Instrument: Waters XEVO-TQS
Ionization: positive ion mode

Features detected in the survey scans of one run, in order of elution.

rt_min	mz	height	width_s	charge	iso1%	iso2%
0.16	305.701	9.3e6	13	-	-	-
0.18	536.247	1.1e7	8	-	-	-
0.21	760.969	1.2e7	29	-	-	-
0.23	612.285	9.5e6	6	-	-	-
0.26	267.681	1.2e7	17	-	-	-
0.28	401.708	1.1e7	21	-	-	-
0.28	90.835	1.1e7	18	-	-	-
0.28	91.155	1.1e7	24	-	-	-
0.35	334.823	1.2e7	17	-	-	-
0.39	831.247	1.2e7	12	-	-	-
0.39	834.063	1.2e7	23	-	-	-
0.44	346.024	1.1e7	17	-	-	-
0.46	687.043	1.0e7	11	-	-	-
0.48	346.088	1.1e7	7	-	-	-
0.48	609.213	1.1e7	10	-	-	-
0.48	335.143	1.0e7	12	-	-	-
0.48	305.701	9.8e6	8	-	-	-
0.51	831.182	1.2e7	8	-	-	-
0.53	460.465	1.0e7	17	-	-	-
0.74	612.221	1.2e7	8	-	-	-
0.74	487.859	1.2e7	7	-	-	-
0.74	542.135	1.2e7	7	-	-	-
0.83	335.143	1.1e7	7	-	-	-
0.85	267.681	1.2e7	28	-	-	-
0.86	831.247	1.2e7	48	-	-	-
0.88	686.979	1.2e7	6	-	-	-
0.90	305.956	1.2e7	6	-	-	-
0.90	485.555	1.1e7	17	-	-	-
0.92	536.183	1.2e7	7	-	-	-
0.94	334.887	1.1e7	12	-	-	-
0.95	487.859	1.2e7	5	-	-	-
0.99	612.221	1.1e7	7	-	-	-
1.02	268.449	1.2e7	30	-	-	-
1.08	346.216	1.1e7	14	-	-	-
1.08	335.207	1.0e7	12	-	-	-
1.11	541.943	1.1e7	10	-	-	-
1.11	305.956	1.1e7	11	-	-	-
1.13	488.371	1.0e7	8	-	-	-
1.15	90.899	1.0e7	8	-	-	-
1.15	346.152	9.7e6	6	-	-	-
